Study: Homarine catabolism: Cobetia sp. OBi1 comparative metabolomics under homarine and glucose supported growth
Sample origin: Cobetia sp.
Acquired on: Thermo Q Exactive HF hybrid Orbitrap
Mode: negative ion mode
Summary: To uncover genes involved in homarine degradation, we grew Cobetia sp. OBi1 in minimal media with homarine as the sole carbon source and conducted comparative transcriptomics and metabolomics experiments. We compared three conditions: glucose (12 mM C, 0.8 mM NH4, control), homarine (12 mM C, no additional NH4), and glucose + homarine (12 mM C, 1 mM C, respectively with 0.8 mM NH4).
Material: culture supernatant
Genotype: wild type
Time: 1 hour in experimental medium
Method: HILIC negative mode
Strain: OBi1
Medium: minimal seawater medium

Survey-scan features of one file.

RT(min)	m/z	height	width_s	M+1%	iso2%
7.33	205.007	8.1e4	9	-	-
7.33	260.078	5.2e4	9	-	-
7.34	131.084	2.8e5	11	-	-
7.34	144.030	5.6e4	12	-	-
7.34	173.990	5.6e4	15	-	-
7.36	65.013	4.4e5	5	-	-
7.36	107.043	3.7e5	5	-	-
7.36	136.051	2.7e5	4	-	-
7.36	114.019	2.2e5	35	-	-
7.36	66.009	1.8e5	9	-	-
7.36	61.001	1.6e5	8	-	-
7.36	194.013	1.2e5	13	-	-
7.36	87.008	1.1e5	46	-	-
7.36	152.046	8.2e4	10	-	-
7.36	76.987	8.1e4	5	-	-
7.36	139.051	6.8e4	13	-	-
7.37	152.986	3.4e5	14	-	-
7.37	131.036	3.3e5	10	-	-
7.37	79.956	1.1e5	24	-	-
7.39	199.098	1.6e5	14	-	-
7.39	189.983	1.6e5	15	-	-
7.39	119.034	1.0e5	16	-	-
7.39	187.097	8.1e4	5	-	-
7.39	190.991	6.9e4	15	-	-
7.39	127.050	5.5e4	46	-	-
7.39	194.502	5.4e4	14	-	-
7.40	122.975	4.2e5	42	-	-
7.40	137.986	1.7e5	12	-	-
7.40	346.957	1.3e5	12	-	-
7.40	102.019	6.9e4	14	-	-
7.40	152.002	6.7e4	14	-	-
7.40	424.935	6.7e4	13	-	-
7.40	179.001	6.2e4	11	-	-
7.40	156.996	5.2e4	10	-	-
7.42	184.086	5.7e4	14	-	-
7.43	194.973	1.0e5	13	-	-
7.43	299.067	6.7e4	26	-	-
7.45	195.983	1.3e5	16	-	-
7.45	139.014	5.6e4	12	-	-
7.46	133.051	3.3e5	4	-	-
7.46	227.561	6.9e4	7	-	-
7.46	112.039	5.6e4	29	-	-
7.48	221.155	6.7e4	26	-	-
7.48	93.017	6.1e4	13	-	-
7.48	256.029	5.7e4	11	-	-
7.49	201.113	2.7e5	18	-	-
7.49	89.023	2.2e5	18	-	-
7.49	188.035	2.0e5	13	-	-
7.49	100.052	1.1e5	13	-	-
7.52	114.935	7.7e4	8	-	-
7.54	146.024	9.4e4	53	-	-
7.55	105.045	4.6e5	8	-	-
7.55	131.036	4.1e5	8	-	-
7.55	157.051	3.9e5	7	-	-
7.55	171.067	3.9e5	8	-	-
7.55	133.051	3.5e5	8	-	-
7.55	136.051	3.3e5	5	-	-
7.55	150.067	3.2e5	24	-	-
7.55	159.067	3.1e5	8	-	-
7.55	90.009	2.4e5	6	-	-
7.55	144.056	2.2e5	7	-	-
7.55	198.079	2.1e5	9	-	-
7.55	146.072	2.1e5	7	-	-
7.55	172.062	1.6e5	9	-	-
7.55	93.008	1.5e5	14	-	-
7.55	119.024	1.4e5	6	-	-
7.55	183.067	1.4e5	8	-	-
7.55	149.046	1.3e5	22	-	-
7.55	225.089	1.3e5	15	-	-
7.55	133.040	1.2e5	19	-	-
7.55	89.013	1.2e5	6	-	-
7.55	339.000	1.1e5	18	-	-
7.55	146.035	9.9e4	31	-	-
7.55	160.051	9.0e4	17	-	-
7.55	227.565	8.3e4	16	-	-
7.55	164.046	7.3e4	17	-	-
7.55	123.019	6.9e4	47	-	-
7.55	169.986	6.1e4	16	-	-
7.55	178.844	6.1e4	7	-	-
7.57	214.081	3.3e5	53	-	-
7.57	408.840	1.3e5	21	-	-
7.57	306.679	7.7e4	12	-	-
7.57	334.857	7.0e4	5	-	-
7.58	189.078	1.9e5	7	-	-
7.58	190.073	9.0e4	22	-	-
7.58	155.046	7.1e4	18	-	-
7.58	162.078	7.0e4	12	-	-
7.60	136.051	4.3e5	5	-	-
7.60	107.043	3.6e5	9	-	-
7.60	163.062	3.5e5	8	-	-
7.60	148.051	3.5e5	7	-	-
7.60	66.009	3.1e5	12	-	-
7.60	186.078	3.0e5	11	-	-
7.60	122.035	2.9e5	9	-	-
7.60	110.035	2.8e5	7	-	-
7.60	138.067	2.0e5	14	-	-
7.60	173.083	1.8e5	10	-	-
7.60	202.073	1.8e5	6	-	-
7.60	206.101	1.7e5	12	-	-
7.60	121.040	1.4e5	8	-	-
7.60	152.046	1.0e5	19	-	-
7.60	184.063	1.0e5	9	-	-
7.60	161.083	1.0e5	8	-	-
7.60	174.078	9.5e4	11	-	-
7.60	200.094	9.3e4	7	-	-
7.60	185.083	9.2e4	9	-	-
7.60	160.062	8.5e4	8	-	-
7.60	135.067	7.8e4	7	-	-
7.60	112.039	6.2e4	31	-	-
7.60	98.035	6.1e4	10	-	-
7.60	139.051	5.7e4	7	-	-
7.61	69.008	6.8e4	7	-	-
7.61	283.630	6.6e4	139	-	-
7.61	201.078	6.2e4	6	-	-
7.61	139.975	5.5e4	16	-	-
7.63	157.011	9.2e4	57	-	-
7.63	93.045	8.8e4	13	-	-
7.64	228.034	4.5e5	17	-	-
7.64	61.036	6.9e4	19	-	-
7.66	61.001	2.9e5	9	-	-
7.66	229.109	9.5e4	33	-	-
7.66	336.899	8.6e4	14	-	-
7.67	253.884	1.3e5	17	-	-
7.67	255.882	1.2e5	19	-	-
7.67	110.024	7.6e4	37	-	-
7.67	61.017	7.5e4	16	-	-
7.67	182.825	5.4e4	11	-	-
7.69	82.960	5.9e4	10	-	-
7.69	200.997	5.7e4	7	-	-
7.71	340.998	1.1e5	17	-	-
7.71	114.935	6.9e4	38	-	-
7.71	129.055	6.3e4	8	-	-
7.72	410.838	1.6e5	18	-	-
7.72	331.862	1.0e5	19	-	-
7.72	303.682	1.0e5	6	-	-
7.72	116.025	7.0e4	12	-	-
7.72	304.681	6.5e4	17	-	-
7.72	179.057	5.5e4	10	-	-
7.74	107.036	4.0e5	8	-	-
7.74	256.880	1.0e5	17	-	-
7.74	129.091	9.8e4	20	-	-
7.74	61.027	6.3e4	31	-	-
7.75	333.860	9.3e4	19	-	-
7.75	110.043	6.9e4	34	-	-
7.75	337.907	6.7e4	11	-	-
7.75	152.020	5.8e4	8	-	-
7.77	113.035	2.3e5	59	-	-
7.77	152.035	1.3e5	20	-	-
7.77	202.500	7.0e4	9	-	-
7.78	227.561	9.6e4	51	-	-
7.78	185.083	5.3e4	6	-	-
7.80	195.906	6.6e4	9	-	-
7.81	305.013	8.8e4	13	-	-
7.81	84.044	8.3e4	16	-	-
7.81	127.050	7.9e4	43	-	-
7.81	164.083	7.9e4	7	-	-
7.81	201.078	6.2e4	9	-	-
7.81	210.078	5.5e4	12	-	-
7.83	94.029	3.0e5	18	-	-
7.84	108.019	1.9e5	5	-	-
7.84	134.072	1.8e5	6	-	-
7.84	170.996	1.1e5	23	-	-
7.84	160.051	1.0e5	8	-	-
7.84	299.067	8.7e4	31	-	-
7.84	84.027	6.9e4	15	-	-
7.84	89.014	6.5e4	11	-	-
7.86	192.030	1.9e5	13	-	-
7.86	221.155	5.9e4	32	-	-
7.86	210.932	5.4e4	17	-	-
7.87	227.997	6.8e4	17	-	-
7.87	258.922	5.8e4	12	-	-
7.89	183.992	1.4e5	10	-	-
7.89	63.991	9.0e4	21	-	-
7.89	136.936	5.8e4	11	-	-
7.91	312.173	9.0e4	34	-	-
7.91	567.013	6.6e4	21	-	-
7.92	415.029	6.7e4	22	-	-
7.92	491.033	5.7e4	18	-	-
7.94	141.001	2.0e5	53	-	-
7.95	152.002	3.0e5	15	-	-
7.95	174.962	6.0e4	27	-	-
7.95	129.030	5.8e4	19	-	-
7.97	489.036	3.2e5	23	-	-
7.97	76.987	8.1e4	6	-	-
7.97	164.082	7.7e4	13	-	-
7.97	61.017	7.5e4	13	-	-
7.97	191.094	7.0e4	11	-	-
7.97	61.027	6.5e4	12	-	-
7.97	322.070	6.1e4	23	-	-
7.98	78.966	1.7e5	91	-	-
7.98	146.035	9.3e4	17	-	-
7.98	133.040	7.6e4	13	-	-
7.98	135.030	6.4e4	10	-	-
7.98	139.051	6.3e4	9	-	-
7.98	134.972	5.8e4	7	-	-
7.98	203.094	5.7e4	13	-	-
7.98	172.007	5.7e4	32	-	-
8.00	313.932	2.6e5	28	-	-
8.00	310.903	2.6e5	27	-	-
8.00	169.986	6.6e4	8	-	-
